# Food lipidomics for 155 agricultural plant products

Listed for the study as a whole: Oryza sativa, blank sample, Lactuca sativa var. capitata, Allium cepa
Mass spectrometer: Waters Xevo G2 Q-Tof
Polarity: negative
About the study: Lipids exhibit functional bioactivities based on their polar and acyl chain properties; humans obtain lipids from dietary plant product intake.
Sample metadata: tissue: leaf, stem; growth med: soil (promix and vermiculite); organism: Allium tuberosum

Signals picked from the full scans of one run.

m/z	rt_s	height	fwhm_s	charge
842.588	429	3.7e2	4	-
142.879	429	3.1e2	2	-
588.510	429	2.6e2	3	-
195.810	429	7.7e2	17	-
1470.952	429	5.2e2	8	-
871.626	429	4.2e2	3	-
320.715	429	4.0e2	2	-
1546.895	429	3.6e2	1	-
127.053	429	2.0e2	2	-
187.941	430	4.7e2	2	-
1469.969	430	8.0e2	5	-
937.529	430	6.4e2	3	-
872.617	430	3.8e2	2	-
795.643	430	2.7e2	1	-
697.470	430	2.5e2	3	-
286.757	430	2.5e2	2	-
723.476	430	2.3e2	2	-
870.622	430	6.1e2	2	-
1545.947	430	2.6e2	2	-
182.834	430	2.4e2	2	-
144.883	431	3.8e2	4	-
938.542	431	3.5e2	2	-
187.948	431	2.1e2	1	-
1445.940	431	7.6e2	2	-
939.520	431	2.4e2	2	-
1469.934	431	5.2e2	3	-
672.470	431	4.6e2	3	-
123.058	431	3.7e2	4	-
142.883	431	2.9e2	3	-
124.049	432	5.8e2	1	-
485.285	432	3.1e2	3	-
322.712	432	3.8e2	4	-
695.456	432	6.9e2	3	-
692.435	432	2.2e2	3	-
200.857	432	2.1e2	2	-
670.458	433	5.8e2	3	-
818.586	433	5.4e2	4	-
1549.888	433	3.8e2	2	-
1450.984	433	3.7e2	3	1
951.506	433	3.6e2	2	-
106.043	433	3.3e2	2	-
159.979	433	2.8e2	4	-
144.879	433	2.7e2	2	-
802.562	433	2.4e2	4	-
696.474	433	3.8e2	4	-
134.036	433	3.5e2	2	-
697.480	434	3.3e2	7	-
819.607	434	3.1e2	3	-
148.048	434	2.2e2	2	-
723.974	434	2.3e2	3	2
162.835	434	2.3e2	3	-
832.676	434	3.7e2	1	-
187.940	434	2.5e2	1	-
937.532	434	6.7e2	3	-
938.548	434	5.5e2	2	-
199.803	434	4.8e2	3	-
257.822	434	2.1e2	4	-
671.474	435	6.9e2	3	-
723.480	435	3.6e2	4	-
843.588	435	2.3e2	3	-
951.515	435	2.6e2	1	-
255.823	435	2.3e2	7	-
124.050	435	3.3e2	2	-
123.056	435	2.4e2	7	-
1423.957	436	2.2e2	2	-
836.695	436	4.0e2	1	-
1471.937	436	3.1e2	2	-
942.739	436	2.1e2	2	-
693.468	436	3.2e2	2	-
160.842	436	2.3e2	4	-
157.927	437	5.3e2	2	-
672.468	437	5.2e2	2	1
835.681	437	2.7e2	4	-
802.575	437	2.4e2	4	-
430.624	437	2.0e2	2	-
1450.985	437	6.5e2	7	-
106.037	437	2.0e2	2	-
1444.914	437	3.8e2	1	-
1546.927	437	3.2e2	2	-
101.935	437	2.7e2	4	-
142.880	438	4.6e2	3	-
148.047	438	2.4e2	1	-
102.934	438	2.1e2	2	-
485.284	438	3.5e2	3	-
533.531	438	3.6e2	3	-
320.715	438	3.4e2	1	-
697.471	438	3.3e2	2	-
430.637	438	2.0e2	1	-
671.469	438	7.7e2	2	-
219.845	438	5.4e2	6	-
106.041	438	2.4e2	2	-
670.448	439	2.8e2	2	-
533.523	439	2.5e2	3	-
144.878	439	6.1e2	2	-
1445.959	439	4.6e2	4	1
723.988	439	2.8e2	3	-
1423.969	439	3.9e2	3	1
870.630	439	3.6e2	4	-
842.592	439	3.5e2	2	-
694.458	439	2.0e2	2	-
856.600	439	2.5e2	3	-
671.460	440	7.9e2	2	-
937.529	440	7.2e2	2	-
670.466	440	2.8e2	3	-
696.475	440	2.9e2	3	-
123.056	440	2.8e2	2	-
1443.957	440	2.1e2	2	-
938.526	441	3.5e2	1	-
133.037	441	2.3e2	3	-
1469.960	441	3.7e2	2	-
691.442	441	2.5e2	2	-
954.523	441	2.2e2	3	-
255.820	441	2.0e2	2	-
559.544	441	5.0e2	2	-
843.599	441	4.5e2	2	-
257.818	441	2.5e2	3	-
769.429	441	2.2e2	2	-
1445.942	442	4.9e2	3	-
199.803	442	4.8e2	2	-
144.881	442	3.7e2	2	-
940.527	442	2.7e2	1	-
508.514	442	2.5e2	3	-
693.448	442	4.6e2	5	-
870.615	442	3.9e2	2	-
929.749	442	4.8e2	3	-
560.545	442	2.9e2	3	-
508.522	442	2.7e2	2	-
826.562	442	2.2e2	4	-
1446.946	443	6.6e2	4	-
1451.980	443	2.7e2	4	-
106.039	443	5.4e2	4	-
611.542	443	4.4e2	2	-
144.884	443	3.0e2	2	-
322.719	443	2.8e2	3	-
322.711	443	4.0e2	4	-
221.845	443	2.8e2	6	-
670.450	443	2.6e2	2	-
929.741	443	3.8e2	4	-
930.750	444	5.3e2	2	-
138.019	444	2.6e2	2	-
793.452	444	2.4e2	2	-
418.339	444	2.3e2	2	-
134.035	444	3.0e2	4	-
201.802	444	3.0e2	3	-
136.051	444	2.5e2	3	-
1424.951	444	3.5e2	3	-
320.717	444	2.5e2	2	-
219.846	445	5.9e2	5	-
144.878	445	3.3e2	3	-
930.726	445	2.0e2	2	-
672.468	445	6.1e2	2	-
195.810	445	7.8e2	7	-
587.504	445	6.6e2	3	1
1445.937	445	5.7e2	3	-
199.802	445	4.5e2	3	-
1450.967	445	4.0e2	2	-
559.555	445	2.8e2	2	-
195.814	446	6.1e2	2	-
1445.957	446	5.2e2	6	-
199.806	446	4.4e2	5	-
201.955	446	2.1e2	2	-
1450.984	446	4.6e2	2	-
123.055	446	3.2e2	2	-
919.724	446	3.0e2	1	-
221.838	446	6.8e2	2	-
255.820	446	3.8e2	3	-
1470.959	446	2.6e2	2	-
722.487	446	2.3e2	1	-
669.446	447	8.1e2	5	-
842.594	447	7.3e2	1	-
587.492	447	4.5e2	3	-
673.478	447	3.3e2	2	-
1423.997	447	2.6e2	2	-
142.883	447	2.6e2	5	-
694.436	447	7.8e2	2	-
106.038	447	4.4e2	2	-
938.545	447	6.9e2	2	-
320.713	447	2.6e2	2	-
670.453	447	6.5e2	3	-
853.694	447	2.1e2	4	-
871.635	448	6.9e2	2	-
697.473	448	3.9e2	3	-
693.454	448	3.8e2	4	1
856.618	448	2.4e2	2	-
445.372	448	7.1e2	4	-
898.679	448	3.3e2	1	-
794.606	448	3.3e2	2	-
643.577	448	3.2e2	1	-
698.483	448	5.8e2	2	-
144.880	448	3.8e2	2	-
696.464	448	3.0e2	3	-
148.049	448	4.5e2	2	-
142.883	449	2.4e2	1	-
322.716	449	5.1e2	5	-
937.540	449	4.0e2	4	-
837.683	449	2.1e2	2	-
672.454	449	3.8e2	2	-
124.049	449	4.0e2	1	-
106.039	449	3.3e2	2	-
320.720	449	2.6e2	2	-
199.805	449	2.2e2	2	-
1446.960	449	2.0e2	2	-
221.844	450	2.4e2	3	-
219.843	450	4.2e2	3	-
938.544	450	3.1e2	2	-
1444.947	450	2.1e2	2	-
445.365	451	4.1e2	3	-
142.880	451	2.8e2	3	-
587.508	451	2.6e2	2	-
322.710	451	2.6e2	2	-
670.461	451	4.0e2	2	-
389.304	451	2.8e2	2	-
836.696	452	3.9e2	1	-
809.710	452	7.1e2	5	-
975.826	452	6.2e2	2	-
937.525	452	5.3e2	2	-
1450.996	452	4.8e2	2	-
802.549	452	3.8e2	2	-
320.717	452	3.3e2	3	-
961.734	452	2.3e2	3	-
842.588	452	5.4e2	1	-
199.808	452	4.3e2	3	-
935.722	452	7.7e2	3	-
960.748	452	4.4e2	2	-
124.052	452	3.8e2	1	-
159.973	452	2.6e2	2	-
976.824	453	3.8e2	5	-
1423.964	453	2.5e2	2	-
809.695	453	6.9e2	4	-
723.482	453	5.4e2	1	-
951.523	453	2.7e2	3	-
854.698	453	2.4e2	4	-
723.977	453	8.1e2	4	-
810.708	453	5.2e2	3	-
106.041	453	4.3e2	2	-
148.050	453	4.0e2	2	-
1451.989	453	3.5e2	3	-
150.068	453	3.2e2	3	-
889.676	453	2.8e2	5	-
853.697	453	2.2e2	4	-
137.008	453	2.2e2	1	-
977.831	453	2.9e2	4	-
842.584	454	7.2e2	3	-
1446.950	454	6.0e2	3	-
696.474	454	5.5e2	9	-
673.480	454	5.5e2	2	-
199.804	454	5.1e2	3	-
863.716	454	4.0e2	3	-
712.490	454	3.9e2	2	-
693.445	455	6.8e2	8	-
195.812	455	6.4e2	3	-
1450.975	455	6.2e2	2	-
691.421	455	5.3e2	2	-
723.990	455	4.9e2	5	2
142.881	455	3.9e2	3	-
917.801	455	8.1e2	4	-
219.847	455	4.9e2	4	-
160.842	455	2.8e2	4	-
139.004	455	2.5e2	3	-
723.485	456	6.8e2	3	-
672.467	456	5.8e2	1	-
162.840	456	5.1e2	1	-
123.054	456	3.8e2	3	-
670.446	456	3.5e2	3	-
856.611	456	3.1e2	4	-
144.885	456	3.0e2	3	-
124.049	456	2.5e2	4	-
127.052	456	2.4e2	2	-
1426.995	456	2.1e2	2	-
870.614	456	7.2e2	2	-
324.716	456	3.2e2	2	-
952.519	456	2.6e2	1	-
870.628	456	5.0e2	4	1
134.037	456	3.7e2	1	-
808.699	456	2.1e2	2	-
586.567	456	7.3e2	3	-
696.464	456	6.8e2	5	-
322.714	456	3.5e2	4	-
587.508	457	7.2e2	2	-
1446.936	457	5.6e2	2	-
697.480	457	5.2e2	3	-
802.566	457	2.8e2	1	-
694.449	457	2.7e2	3	-
1525.124	457	2.1e2	2	-
134.895	457	3.3e2	3	-
975.815	457	8.1e2	4	-
937.539	457	7.1e2	5	-
124.053	457	3.6e2	2	-
945.784	457	2.1e2	1	-
691.434	458	3.2e2	5	-
673.470	458	3.0e2	3	-
856.609	458	2.3e2	1	-
843.603	458	2.2e2	2	-
723.497	458	4.2e2	1	-
939.541	458	2.4e2	2	-
282.920	458	2.0e2	2	-
158.972	458	7.7e2	2	-
1448.964	458	7.0e2	4	-
697.495	458	2.6e2	1	-
142.884	458	2.7e2	2	-
148.051	459	3.8e2	3	-
322.718	459	5.0e2	4	-
257.820	459	4.5e2	2	-
127.051	459	4.5e2	1	-
255.819	459	3.2e2	7	-
199.807	460	4.7e2	3	-
672.470	460	4.1e2	2	-
144.881	460	5.7e2	2	-
1448.979	460	6.4e2	5	-
324.716	460	2.7e2	4	-
219.844	460	5.5e2	4	-
199.801	461	5.1e2	2	-
746.601	461	3.9e2	2	-
195.811	461	7.7e2	6	-
221.842	461	5.2e2	3	-
187.944	461	2.8e2	3	-
1445.940	461	2.4e2	2	-
123.056	462	3.2e2	5	-
856.608	462	3.5e2	2	-
693.449	462	8.2e2	2	-
134.040	462	3.0e2	2	-
160.844	462	2.9e2	2	-
843.583	462	2.8e2	2	-
691.440	463	3.8e2	4	-
286.754	463	3.0e2	3	-
322.706	463	2.9e2	1	-
257.820	463	5.7e2	1	-
137.010	463	2.6e2	3	-
672.467	463	5.7e2	10	-
673.471	463	4.4e2	1	-
952.515	463	4.7e2	2	-
959.791	463	4.0e2	3	-
201.958	463	2.5e2	2	-
802.566	463	2.0e2	3	-
669.453	464	6.9e2	14	-
696.466	464	3.6e2	3	-
124.051	464	2.1e2	5	-
951.522	465	6.1e2	5	-
187.942	465	4.0e2	2	-
863.702	465	3.7e2	4	-
953.518	465	2.9e2	1	-
940.553	465	2.4e2	2	-
101.935	465	2.4e2	3	-
195.813	465	4.4e2	2	-
106.042	465	2.3e2	1	-
672.455	465	5.1e2	1	-
136.051	465	3.6e2	4	-
1446.936	465	2.1e2	2	-
862.685	466	4.9e2	3	1
795.448	466	2.1e2	1	-
197.807	466	6.7e2	3	-
975.823	466	4.9e2	4	1
843.592	466	5.4e2	2	-
669.446	467	6.5e2	2	-
199.805	467	4.9e2	3	-
1448.952	467	4.3e2	3	-
160.850	467	2.6e2	2	-
109.037	467	6.6e2	2	-
734.464	467	2.5e2	2	-
255.818	467	2.0e2	3	-
195.809	468	6.7e2	3	-
871.616	468	3.1e2	2	-
182.838	468	2.9e2	3	-
587.505	468	2.6e2	6	-
695.456	468	7.4e2	5	-
938.522	468	3.5e2	3	-
752.711	468	3.1e2	5	-
694.453	468	2.3e2	4	-
219.847	469	6.8e2	6	-
587.574	469	5.7e2	3	-
842.605	469	4.0e2	4	-
180.837	469	8.0e2	6	-
863.715	469	6.6e2	6	-
221.841	469	5.7e2	2	-
691.439	470	3.9e2	7	-
418.346	470	2.1e2	4	-
952.522	470	3.9e2	4	-
795.621	470	2.0e2	7	-
864.733	471	4.4e2	5	-
187.938	472	3.1e2	3	-
142.885	473	3.5e2	9	-
261.897	473	2.2e2	5	-
937.540	473	5.7e2	5	-
1449.989	473	3.2e2	3	-
446.377	473	2.2e2	5	-
197.809	474	7.5e2	8	-
670.460	474	3.2e2	2	-
864.713	474	2.5e2	2	-
587.579	474	2.0e2	2	-
180.839	474	7.0e2	6	-
101.934	474	2.2e2	3	-
696.462	474	5.7e2	2	-
871.644	474	4.2e2	2	-
870.624	475	3.5e2	10	-
124.051	475	2.1e2	3	-
219.843	475	6.4e2	7	-
255.820	475	2.9e2	1	-
134.040	475	2.3e2	4	-
485.277	476	2.1e2	2	-
1448.942	476	7.0e2	1	-
